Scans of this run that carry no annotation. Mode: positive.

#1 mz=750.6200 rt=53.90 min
184.0721 100
185.0758 25
186.0765 10

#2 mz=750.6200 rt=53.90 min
184.0071 100
185.0036 29
186.0055 13
359.2495 3
361.2514 6
364.2219 36
365.1835 2
387.2534 15
390.2456 26
392.2319 13
609.6284 4
732.5518 11

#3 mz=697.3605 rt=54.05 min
305.3317 19
311.2861 6
323.2995 100
340.0192 23
473.3582 6
529.4291 11
551.5071 2
573.5009 7
585.4808 6
599.6157 5
623.5541 3
641.4963 53
679.4839 38
680.3409 73

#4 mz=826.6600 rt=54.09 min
184.0047 100
185.0222 10
186.0039 2
627.5617 46
685.6358 6
767.5478 5
808.6534 3

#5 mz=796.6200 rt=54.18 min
184.0481 79
185.0471 3
591.6255 2
613.6337 5
615.6689 2
616.6712 6
634.6976 2
655.6355 61
736.6431 8
737.6228 100
738.6713 2

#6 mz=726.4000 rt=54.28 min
333.3158 10
334.3289 25
339.9284 23
340.9668 7
351.3207 37
352.3273 100
361.2274 2
362.3168 4
363.2694 14
364.2434 46
365.2726 14
366.3135 8
390.2439 6
585.5511 8
666.4769 8
667.4706 8
670.5741 2
682.5590 3
683.5616 6
707.7246 3
709.2049 97
710.0000 3

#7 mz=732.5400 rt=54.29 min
184.0187 100
184.8261 3
339.3260 3
340.2513 6
341.2774 4
364.2405 2
365.3766 3
392.2692 15
393.2894 26
394.2937 15
591.6035 100
714.5837 9

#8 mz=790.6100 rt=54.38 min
184.0108 48
184.9960 11
185.9937 5
605.5724 100
649.5320 12
731.6168 2
772.5919 3

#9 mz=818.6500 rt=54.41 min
184.0193 100
185.0531 19
186.0610 5
434.3711 6
633.6335 23
677.6005 6
759.5706 13
775.6455 3
800.9046 4

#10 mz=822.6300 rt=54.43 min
184.0186 100
185.0161 3
526.4316 2
549.5313 5
551.5811 5
637.5781 4
639.4963 4
642.6998 5
681.6099 84
682.5541 4
699.7688 3
763.5989 47
764.5907 7
779.6046 31
780.6030 7
804.7992 3

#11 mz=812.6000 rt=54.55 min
183.9954 46
184.9341 3
207.9190 3
605.5270 3
627.5370 100
628.5286 4
629.5582 2
649.6599 3
650.6245 2
671.5957 8
714.6516 3
725.5191 3
751.6526 3
752.5573 19
753.5338 18
794.6729 6

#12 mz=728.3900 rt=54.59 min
333.3452 6
334.3355 24
335.3293 6
336.3244 5
337.2584 15
339.2668 22
340.0065 6
341.9623 16
342.9730 6
351.3289 30
352.3359 96
353.3219 25
354.3431 21
364.2336 11
365.2842 5
390.2695 100
392.2792 65
668.5503 12
669.5005 19
710.0128 8
710.7673 40
711.4094 84

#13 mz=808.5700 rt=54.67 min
184.0066 26
363.2426 5
390.2410 2
420.2939 3
421.3307 5
422.3120 3
446.3272 23
616.6785 3
625.5464 4
628.6202 53
630.6328 5
646.6292 23
667.6114 100
749.5374 20
790.5571 7

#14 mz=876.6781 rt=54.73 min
184.0102 100
577.5062 10
592.4990 2
603.5280 5
691.7818 4
735.6452 79
736.3818 3
745.6910 3
858.6561 3
859.8113 4

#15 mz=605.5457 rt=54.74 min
135.0799 7
137.0605 5
149.0793 6
151.1007 6
163.0927 3
165.1033 5
247.2127 20
249.2168 7
264.2419 10
265.2241 100
266.2087 10
267.2310 36
321.2642 21
323.2787 3
325.3176 3
340.3158 5
341.2937 10
531.5400 19
549.4534 12
586.6358 41
587.6116 57
588.5734 5

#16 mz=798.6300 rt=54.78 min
184.0325 100
185.0138 5
459.2394 3
460.2559 3
613.6165 4
656.6245 2
657.6152 46
738.6620 31
739.5880 40
740.4252 2
755.5383 9
763.5446 4
780.6044 3
781.5947 2

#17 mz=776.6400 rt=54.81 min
183.9938 100
185.0009 26
186.0066 8
385.2560 32
387.3506 4
390.2569 13
392.2677 84
577.5470 3
591.5468 10
633.6098 5
634.6315 9
635.5914 60
636.1989 2
652.6345 12
733.6376 4
758.5618 16

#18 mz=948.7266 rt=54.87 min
606.6968 8
624.6838 100
786.6039 10
812.6859 9
817.8323 10
913.7978 2
931.7617 5

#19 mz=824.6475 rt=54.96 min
184.0052 85
184.9041 4
551.5808 3
625.6262 3
639.6035 3
643.6575 6
644.6560 4
661.6520 3
683.5991 100
684.2672 5
764.6094 6
765.5659 5
780.5728 2

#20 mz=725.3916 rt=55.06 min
333.3205 24
339.9688 18
351.3156 100
364.2639 7
365.2401 7
666.5991 2
707.7387 12
708.3845 54

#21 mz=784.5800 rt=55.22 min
184.0213 100
185.0033 3
363.2878 4
364.2571 7
365.3510 3
391.3229 7
392.2644 25
393.2929 34
394.2932 15
420.3206 15
421.3291 25
422.3231 15
599.6009 4
601.5365 5
604.6423 9
622.7430 15
642.7625 2
643.6365 45
724.5021 12
725.5502 45
766.6731 35
767.5999 2

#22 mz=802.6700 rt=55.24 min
184.0034 12
640.6270 100
641.3552 3
661.6072 15
759.5486 3

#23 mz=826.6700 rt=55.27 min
184.0086 27
627.5797 23
683.6716 4
684.7046 9
685.6326 100
686.2828 5

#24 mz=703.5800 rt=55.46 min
184.0578 100
339.2967 7
340.2610 8
364.2806 33
365.2719 29
685.6146 24

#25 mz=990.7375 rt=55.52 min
425.3240 9
426.4628 12
537.6698 10
556.3896 8
566.5163 13
605.6707 15
631.8220 9
648.6828 46
666.7621 26
691.8340 15
786.2213 12
807.7299 15
810.8090 11
838.6341 19
853.7377 9
854.6324 16
855.6110 9
930.6313 11
955.6302 9
972.7856 100
973.9443 15
979.2012 14

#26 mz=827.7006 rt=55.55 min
184.0061 100
184.9975 15
628.5795 3
629.5827 16
643.5740 3
666.6620 53
685.6322 3
686.8857 3
687.6650 20
769.5262 6
785.5807 5
809.7465 3
810.7493 23

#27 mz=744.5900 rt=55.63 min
184.0130 100
184.7820 2
339.2639 4
353.3091 2
364.2484 3
367.3447 2
378.2538 7
392.2820 9
406.2853 17
420.3174 6
504.3713 8
603.5450 90
604.1551 4
726.6323 7

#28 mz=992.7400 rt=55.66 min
476.3682 8
485.2532 8
529.3360 10
650.7811 9
663.7514 8
668.8162 43
690.7876 9
692.7602 13
719.7081 14
737.5420 9
816.2564 9
843.4814 9
856.5511 11
857.7213 14
860.6316 16
871.1497 9
894.6987 13
902.8096 8
932.7302 13
957.0058 11
974.8194 43
975.8124 100

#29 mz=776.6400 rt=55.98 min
184.0153 76
184.9987 21
186.0218 7
385.2519 37
387.2649 8
390.2646 19
391.4568 2
392.2640 100
392.8794 4
577.5182 6
591.5827 21
634.6443 2
635.6170 25
652.6144 8
733.5861 7
758.5833 19

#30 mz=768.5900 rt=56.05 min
184.0276 21
627.5640 100
628.2852 4
709.5435 13
725.5364 3

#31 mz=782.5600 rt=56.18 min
184.0450 35
363.2796 8
390.2855 3
391.3188 9
392.2985 23
393.2903 4
420.3101 39
421.3115 4
422.4065 3
599.5388 16
602.6332 7
620.6472 4
627.5928 3
641.6227 20
723.5309 100
764.6163 11

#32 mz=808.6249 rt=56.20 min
184.0219 14
389.3121 33
392.3049 9
417.3659 5
420.3343 100
446.3817 2
625.5686 3
628.6555 5
646.6567 2
667.6733 10
749.5709 14
790.6392 15

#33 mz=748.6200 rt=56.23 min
184.0187 100
184.9845 5
364.2529 17
385.2566 7
607.5995 14
730.5173 3

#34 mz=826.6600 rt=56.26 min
183.9980 100
184.9859 2
504.3204 4
627.5506 81
641.5298 3
683.6649 2
684.6620 3
685.6279 63
725.6260 2
766.6573 5
767.5836 8
768.5648 2
808.7479 2

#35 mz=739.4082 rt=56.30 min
247.1919 3
265.3027 7
303.2639 5
339.9622 20
347.3329 29
361.2265 3
362.3526 3
365.3438 100
378.2547 11
379.2770 8
401.2194 3
419.2759 3
457.3065 2
475.3092 4
598.5965 7
603.5867 10
614.6229 7
615.7278 4
680.5854 4
683.5828 5
721.6902 12
722.4154 44

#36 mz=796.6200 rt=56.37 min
183.9928 100
184.9826 4
264.2053 2
392.2651 18
405.3416 7
459.2261 3
523.4900 4
551.5991 3
604.6297 2
613.5558 3
616.6259 37
618.7111 4
634.6093 15
655.5692 84
656.2304 2
736.6205 5
737.5710 65
738.5379 4
753.5344 5
778.6353 7
779.6262 3

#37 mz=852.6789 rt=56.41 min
183.9954 100
184.9527 4
551.6036 4
578.5757 2
579.5504 7
653.5440 15
667.6232 2
669.5939 2
709.7081 2
710.6570 5
711.6507 86
721.7458 2
792.6061 12
793.6188 12
794.6516 10
834.4988 5
835.4926 3

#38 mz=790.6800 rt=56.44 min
184.0433 100
185.0261 15
605.5831 40
649.5436 5
772.7505 8

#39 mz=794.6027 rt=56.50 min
183.9749 100
184.9000 4
264.2393 3
406.3477 2
434.4163 6
523.4886 4
526.3712 4
614.6359 6
632.7112 3
653.5548 78
670.7169 6
735.5331 40
736.5406 3
776.5268 4

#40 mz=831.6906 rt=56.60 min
183.9987 100
184.9145 5
668.6937 5
669.7015 38
705.5583 3
772.6335 3
773.5748 4
788.6013 3
789.6708 3
813.7065 34

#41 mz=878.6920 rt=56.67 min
184.0265 100
184.8625 5
577.5820 4
579.6218 4
592.5751 3
605.6659 4
695.7869 3
737.6864 10
742.7264 3
747.6884 3
761.5975 4
819.7297 2

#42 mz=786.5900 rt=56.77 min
184.0205 100
391.2750 3
447.3314 2
522.3357 2
624.6485 11
645.6359 14
768.7729 2

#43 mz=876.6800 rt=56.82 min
184.0081 100
526.3271 3
566.5319 2
575.6061 2
577.6064 22
603.6232 7
691.5721 6
735.6958 14
817.7074 7
859.7902 4

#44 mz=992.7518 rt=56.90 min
309.3376 2
650.6752 8
668.6745 100
669.4848 2
830.7593 37
856.5704 4
907.8484 3
974.8763 12
975.8427 8

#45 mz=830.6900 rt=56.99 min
184.0003 100
184.9949 17
185.9900 3
446.3159 3
668.6915 16
689.6254 7
771.5750 6
787.5762 8
788.5844 2
812.7136 14

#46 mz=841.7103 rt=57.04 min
184.0267 100
656.6083 16
700.6579 4
717.6450 8
718.6613 3
781.7283 3
782.6953 3
823.7388 27

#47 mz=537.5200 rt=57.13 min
99.1096 8
113.0780 6
123.0696 6
127.0954 11
137.1040 4
141.1005 16
155.1174 24
165.1003 4
169.1299 15
183.2278 8
225.1840 35
239.1974 16
242.2927 4
257.2585 6
263.2526 25
281.2300 100
282.1699 10
297.2679 29
309.2650 3
504.1204 17
520.0142 69
520.9985 12

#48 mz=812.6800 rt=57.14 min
184.0103 4
264.2256 3
265.2138 3
619.7086 2
620.6645 5
627.5626 13
630.6599 14
631.6840 45
632.6508 100
633.6615 5
634.6479 10
648.6649 6
649.6664 19
650.6439 46
753.5663 4
794.6757 2

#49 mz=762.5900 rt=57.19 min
184.0220 100
185.0024 19
186.0057 8
577.5292 13
621.5970 10
762.5807 2

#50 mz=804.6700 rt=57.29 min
184.0136 100
185.0167 26
186.0284 8
385.3076 5
420.3174 15
605.5966 45
619.6711 5
621.6519 2
663.6606 11
680.6812 22
681.7488 6
745.5158 9
761.6433 3
786.6077 4
787.6147 3
804.6604 7

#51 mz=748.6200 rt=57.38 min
184.0285 100
185.0097 6
364.2429 33
385.2635 13
390.2598 3
607.5835 17
730.5682 7

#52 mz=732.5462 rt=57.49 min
184.0388 100
313.2392 4
341.2675 5
364.2293 17
369.3116 4
392.2856 20
393.2773 5
394.2922 2
420.3153 27
591.5504 10
714.5748 12

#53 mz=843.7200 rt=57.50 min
184.0162 100
185.0106 22
186.0111 6
505.2866 4
783.5928 2
824.7619 19
825.7405 26

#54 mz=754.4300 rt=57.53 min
184.0734 3
339.9560 18
340.9504 6
361.2866 14
362.3240 36
363.3318 13
364.2347 5
379.3354 34
380.3318 100
390.2737 2
391.4294 3
392.2669 44
393.2715 13
394.2673 7
571.4442 3
613.5351 21
695.4551 24
710.5110 3
711.5338 9
735.5662 5
736.6475 20
737.3910 50

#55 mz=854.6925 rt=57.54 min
184.0240 100
185.0094 7
655.5897 4
713.6720 28
794.6240 7
795.6221 5
836.6729 3
854.6946 6

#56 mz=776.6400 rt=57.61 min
183.9938 100
184.9702 10
186.0783 3
385.2318 14
387.2595 4
390.2367 9
392.2688 43
577.5209 4
591.5413 12
635.5623 7
652.6075 3
733.5255 2
758.5546 8

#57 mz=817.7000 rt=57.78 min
184.0124 100
185.0138 24
186.0358 7
632.5951 10
655.7129 4
693.6639 3
758.5907 4
759.5689 3
798.7457 4
799.7390 22

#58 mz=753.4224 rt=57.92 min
339.9790 17
361.3690 32
379.3592 100
736.3158 41

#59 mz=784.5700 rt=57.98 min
184.0190 100
185.0029 4
337.2003 7
339.2874 4
364.2987 3
365.3558 4
390.2629 26
392.2604 69
393.3173 31
395.3187 8
420.3171 16
421.3843 4
446.3250 25
448.3441 35
474.3807 5
599.5143 4
601.5554 6
643.6487 15
724.5563 14
725.5314 45
766.6498 25
767.4856 3

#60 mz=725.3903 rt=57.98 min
93.0687 7
95.0851 25
97.1008 8
105.0685 9
109.1002 16
119.0846 9
123.1162 13
129.0545 9
131.0845 7
133.1005 7
146.9809 21
147.1140 7
266.2822 17
267.2843 11
340.0032 15
361.2719 35
362.2749 36
364.2585 18
365.2609 23
394.9851 7
542.4866 100
666.4782 30

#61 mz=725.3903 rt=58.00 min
333.3396 12
339.9807 9
351.3585 49
361.2705 24
362.2615 33
364.2585 100
365.2686 82
542.6299 2
584.5391 3
601.6420 5
627.6148 8
666.5231 53
669.5326 7
681.5283 3
682.6029 7
706.6657 3
707.5653 39
708.3859 24

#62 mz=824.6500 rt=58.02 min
184.0112 22
551.5187 5
625.5018 4
639.5936 4
641.6832 3
644.6735 18
646.7230 2
662.6455 7
683.6235 44
764.6584 5
765.6103 100
766.6203 22
781.6105 16
782.6817 3
807.5624 2

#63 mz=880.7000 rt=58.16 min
184.0037 100
184.9825 17
186.0984 4
282.9323 2
287.0594 4
579.6533 6
581.5472 2
607.6855 6
621.5764 9
697.7039 3
737.6846 4
738.6954 5
739.6901 33
744.5488 3
749.7982 4
793.5697 10
794.6166 3
798.6691 5
821.6774 9
862.7599 7
863.5829 6
880.6895 17

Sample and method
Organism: Homo sapiens
Mass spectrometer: LTQ Orbitrap Velos
Preparation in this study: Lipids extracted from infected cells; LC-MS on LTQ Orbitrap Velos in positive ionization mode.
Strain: 2B4
Time: 36 h post-infection
Dose: MOI 5
Method: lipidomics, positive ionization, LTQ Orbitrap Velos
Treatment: icSARS-CoV delta ORF6 mutant infection
Material: cells
Data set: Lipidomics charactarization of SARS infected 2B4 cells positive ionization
